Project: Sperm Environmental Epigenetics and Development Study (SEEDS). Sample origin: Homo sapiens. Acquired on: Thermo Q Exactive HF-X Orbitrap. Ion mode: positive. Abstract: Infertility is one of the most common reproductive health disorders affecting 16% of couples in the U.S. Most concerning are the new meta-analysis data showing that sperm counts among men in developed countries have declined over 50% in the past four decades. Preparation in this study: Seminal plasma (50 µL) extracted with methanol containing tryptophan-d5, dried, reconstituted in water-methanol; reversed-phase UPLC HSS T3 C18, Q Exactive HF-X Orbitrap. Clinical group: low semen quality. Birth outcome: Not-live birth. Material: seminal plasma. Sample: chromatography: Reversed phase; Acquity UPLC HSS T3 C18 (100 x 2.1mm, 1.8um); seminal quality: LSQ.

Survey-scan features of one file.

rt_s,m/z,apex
460,101.1074,4.0e5
461,166.9849,1.3e7
461,197.0785,6.5e6
461,714.8650,1.4e6
461,203.1278,1.2e6
461,715.1160,1.0e6
461,189.1122,7.3e5
463,811.9143,4.8e6
463,204.1231,4.3e6
463,869.7501,4.5e5
464,649.7324,6.2e6
466,635.3349,1.8e7
466,251.2116,1.4e6
466,645.3242,1.4e6
468,274.2011,3.5e6
468,651.3194,2.0e6
468,869.2493,3.5e5
469,583.7780,7.0e6
469,684.1928,1.2e6
469,163.0390,9.6e5
471,151.0053,1.1e7
471,181.0836,1.9e6
471,213.1097,1.7e6
471,174.0322,1.1e6
471,153.0523,3.4e5
471,239.1060,3.3e5
472,765.6375,1.4e7
472,612.7112,1.2e7
472,612.9118,9.8e6
472,765.3868,9.5e6
472,612.5108,8.1e6
472,613.1124,5.8e6
472,613.3129,3.0e6
472,155.0701,5.0e5
474,340.1865,2.6e6
474,362.1684,2.5e6
474,195.0629,9.4e5
474,267.1201,4.5e5
474,179.1044,4.3e5
476,420.2744,4.7e5
479,634.5789,1.1e7
479,634.3283,6.8e6
479,845.7699,2.4e6
479,225.0434,2.4e6
479,811.9106,4.1e5
479,152.0707,4.0e5
480,140.0683,4.7e6
480,174.0289,1.9e6
480,135.0329,6.1e5
480,649.9305,5.2e5
480,136.0483,4.6e5
480,106.0265,4.2e5
480,207.0178,3.3e5
480,650.3312,3.3e5
482,166.9850,1.5e7
482,169.0837,1.9e6
482,183.0994,1.5e6
482,143.1068,7.2e5
482,129.0912,6.3e5
482,812.1607,5.7e5
482,235.0942,4.0e5
482,130.9652,3.8e5
484,617.5189,1.0e7
484,617.7193,7.7e6
484,617.3183,6.6e6
484,772.1483,6.4e6
484,618.1203,2.9e6
484,625.1081,5.2e5
484,784.8759,4.0e5
485,196.0030,1.8e7
485,771.6469,1.4e7
485,771.3963,8.3e6
485,617.9198,5.7e6
485,237.1098,1.0e6
485,628.3024,5.1e5
485,624.9071,4.6e5
485,781.3838,4.5e5
485,163.0731,3.5e5
485,691.2007,3.4e5
488,207.0992,8.9e6
488,525.2885,6.9e6
488,167.1067,2.5e6
488,185.1173,1.5e6
488,115.0755,7.6e5
488,121.1013,7.2e5
488,221.1149,6.3e5
488,251.1252,3.5e5
490,845.4405,1.1e7
490,638.0860,8.3e6
490,163.0754,3.4e6
490,752.3683,1.6e6
490,602.2970,1.2e6
490,149.0159,4.1e5
492,308.1830,8.7e5
493,132.9583,1.5e7
493,717.1176,4.2e6
493,632.5120,4.5e5
493,124.0394,4.4e5
495,717.3682,4.4e6
495,716.8669,3.1e6
495,514.2805,1.8e6
495,632.1103,4.4e5
496,304.2250,1.4e6
496,145.0495,6.4e5
498,237.1097,1.6e6
498,783.3941,6.3e5
498,135.0234,3.8e5
499,222.5757,4.6e5
499,149.0159,4.2e5
501,286.2011,9.8e6
501,374.1709,3.3e6
501,611.5476,2.8e6
501,396.1529,2.3e6
503,175.0258,1.9e6
503,241.1409,5.7e5
503,191.1043,5.6e5
503,141.0026,5.1e5
503,691.2006,4.0e5
503,169.1224,3.6e5
504,166.9849,1.6e7
504,103.0754,4.0e6
504,223.1304,1.1e6
504,209.1148,8.7e5
504,145.0496,6.7e5
504,151.1118,4.1e5
506,181.0843,1.9e6
506,185.1150,1.5e6
506,167.1043,1.1e6
506,141.0911,6.8e5
506,183.0265,3.6e5
507,80.4545,1.3e7
507,80.3989,1.0e7
507,80.4823,6.9e6
507,583.6835,6.6e6
507,144.8194,6.4e6
507,567.8731,4.6e6
507,583.4827,4.3e6
507,80.4552,4.2e6
507,567.6725,3.5e6
507,181.0238,3.4e6
507,180.9639,2.5e6
507,576.0829,2.2e6
507,181.0282,2.0e6
507,588.2694,1.6e6
507,600.2955,9.1e5
507,719.6034,4.6e5
507,152.0704,3.6e5
509,964.4740,1.2e7
509,729.3526,1.0e7
509,590.0706,7.8e6
509,589.8700,7.0e6
509,737.0857,6.6e6
509,586.8764,6.6e6
509,729.1019,6.5e6
509,590.2711,5.9e6
509,733.3442,5.5e6
509,587.0770,5.5e6
509,590.4715,4.9e6
509,733.0934,4.5e6
509,586.6759,4.2e6
509,180.9613,4.1e6
509,634.5787,4.0e6
509,736.8356,4.0e6
509,729.8539,3.8e6
509,80.3996,3.5e6
509,587.2772,3.1e6
509,590.6718,3.0e6
509,589.6694,2.9e6
509,180.8988,2.7e6
509,584.0828,2.1e6
509,734.8479,2.1e6
509,587.4778,2.0e6
509,727.1083,1.8e6
509,149.0100,1.3e6
509,726.8572,1.2e6
509,735.0844,6.7e5
509,146.0813,4.1e5
511,195.0993,4.8e6
511,80.4265,3.6e6
511,181.0289,1.2e6
514,235.0941,7.2e5
514,179.0228,3.5e5
515,211.1305,2.0e6
515,112.1122,3.3e5
517,149.0028,1.1e6
517,256.9447,4.4e5
520,239.1253,1.1e6
523,318.1648,8.8e6
523,229.1411,3.8e6
523,161.0122,2.8e6
523,152.0705,4.3e5
523,181.1200,3.9e5
525,151.0053,1.5e7
525,164.9878,4.8e5
525,161.0014,3.5e5
525,233.1148,3.3e5
527,163.1330,2.4e6
527,730.3617,2.3e6
527,730.6121,1.5e6
527,304.2250,1.2e6
527,199.0942,3.3e5
528,310.2012,3.4e6
528,145.0496,6.7e5
528,253.1046,4.8e5
528,325.7643,4.0e5
530,675.0867,9.5e6
530,490.7498,2.4e6
531,132.9583,1.7e7
531,134.1176,1.2e7
531,98.9842,8.8e6
531,155.0469,3.3e6
531,172.0327,2.6e6
531,161.0962,2.5e6
531,184.0815,1.7e6
531,131.0105,9.8e5
531,453.2708,4.5e5
533,227.2230,4.2e5
534,273.1671,1.9e6
534,192.9908,4.3e5
536,153.1275,3.0e6
536,161.0122,2.6e6
536,163.0606,2.0e6
536,189.0374,1.5e6
536,223.0940,9.3e5
536,133.9617,4.2e5
536,136.0758,3.5e5
538,232.1620,5.3e6
538,195.0868,1.6e6
538,389.1934,8.8e5
538,149.0160,4.4e5
538,331.1903,4.0e5
539,793.3894,1.5e7
539,661.6585,5.3e6
539,661.4921,5.2e6
539,213.1097,2.4e6
539,804.3721,1.7e6
539,801.3781,1.6e6
539,191.1043,1.6e6
539,181.0711,1.2e6
539,804.1724,1.2e6
539,151.1119,8.1e5
539,436.3300,6.6e5
539,992.2357,4.6e5
539,169.1224,4.2e5
541,794.3895,1.2e7
541,233.0784,9.0e6
541,741.3590,6.1e6
541,246.1650,4.9e6
541,741.1084,4.1e6
541,223.1305,3.3e6
541,149.0598,1.6e6
541,257.1358,1.5e6
541,801.7784,1.1e6
541,798.7845,7.4e5
541,991.9849,6.2e5
541,133.1013,5.9e5
541,88.2411,5.4e5
541,203.0528,4.0e5
542,353.2320,1.7e7
542,299.2004,1.5e7
542,335.2214,1.0e7
542,409.1897,6.5e6
542,105.0700,5.8e5
544,435.3219,6.7e5
544,207.0179,3.3e5
545,217.1435,5.7e6
545,203.1278,2.7e6
545,125.0963,2.0e6
545,300.2168,1.4e6
545,185.1174,8.4e5
545,107.0856,7.1e5
545,153.0911,6.3e5
545,193.1204,5.2e5
545,255.1201,3.6e5
547,593.0881,1.9e6
547,593.6897,1.2e6
547,157.1225,8.9e5
547,593.8904,5.2e5
547,179.1044,4.8e5
549,741.3591,7.8e6
549,741.1085,5.8e6
549,593.2886,2.6e6
549,593.4892,2.2e6
549,116.9883,4.1e5
550,725.1341,7.9e6
550,83.0856,2.0e6
550,101.0962,1.7e6
550,773.7795,8.5e5
550,773.5789,8.5e5
550,160.9533,7.5e5
550,773.3798,6.1e5
550,145.0497,5.7e5
550,154.1309,3.4e5
552,765.6484,6.9e5
553,169.1200,5.0e5
553,152.0706,3.8e5
555,319.2267,1.2e7
555,140.0683,4.0e6
556,243.0904,8.3e6
556,310.2011,6.5e6
556,155.1068,6.3e6
556,259.0626,5.9e6
556,213.1097,3.4e6
556,173.1173,3.4e6
556,290.0810,2.5e6
556,258.0549,2.5e6
556,127.1119,2.3e6
556,172.1333,1.9e6
556,137.0962,1.9e6
556,261.0631,1.7e6
556,119.0857,1.5e6
556,217.0811,1.4e6
556,91.0543,1.4e6
556,281.0862,1.3e6
556,211.0642,1.2e6
556,190.1438,1.1e6
556,275.1164,1.1e6
556,249.1074,1.0e6
556,289.0957,7.6e5
556,263.0585,6.4e5
556,97.0649,6.4e5
556,154.1227,4.1e5
558,355.0633,1.1e7
558,217.0472,4.3e6
558,163.0391,2.4e6
558,237.1097,2.0e6
558,209.1148,1.6e6
558,235.0942,7.2e5
558,257.0700,6.6e5
558,195.0647,5.1e5
558,169.1224,4.9e5
558,181.0496,4.4e5
558,183.1017,4.3e5
558,195.0876,3.3e5
558,98.0601,3.3e5
559,163.0755,1.7e6
559,185.0575,1.6e6
561,784.9186,1.6e7
561,391.2091,9.5e6
561,235.1304,1.3e6
561,825.6834,1.2e6
563,132.9584,1.8e7
563,151.0053,1.7e7
563,671.3614,6.8e6
563,233.1699,3.7e6
563,825.9345,1.8e6
563,660.9489,7.7e5
563,711.6250,4.4e5
563,385.2195,4.2e5
564,229.1411,4.6e6
566,311.1468,3.6e5
566,100.9321,3.4e5
567,811.4102,2.1e6
567,649.5306,1.8e6
567,649.3295,1.6e6
567,649.7313,1.5e6
567,811.1595,1.3e6
567,649.9323,8.9e5
567,649.1288,8.6e5
567,197.1149,6.6e5
569,232.1620,1.7e6
570,465.3325,6.6e6
570,151.0755,9.4e5
570,807.7897,8.8e5
570,807.5902,5.4e5
572,297.1848,1.8e7
572,407.1741,1.5e7
572,423.1465,5.3e6
572,369.1520,1.9e6
572,161.0962,9.3e5
572,389.1936,8.5e5
572,135.1170,8.0e5
572,105.0700,7.4e5
572,167.1068,7.2e5
572,93.0700,7.1e5
572,807.9899,5.6e5
572,121.0649,5.3e5
572,293.1357,4.2e5
573,808.1904,4.9e5
573,267.1202,4.5e5
575,149.0028,7.7e5
577,393.2247,3.6e6
577,165.0887,1.4e6
578,378.2639,4.6e6
580,191.1044,3.0e6
580,88.9685,9.1e5
580,183.1381,7.6e5
580,167.1067,4.9e5
581,134.1176,1.3e7
581,168.9804,1.0e7
581,163.9876,7.5e6
581,161.9814,1.9e6
581,207.0992,1.2e6
581,436.3298,9.4e5
581,149.0029,8.9e5
581,144.9922,5.6e5
581,119.9796,5.6e5
581,209.0108,5.4e5
581,139.0761,4.0e5
581,211.1305,3.8e5
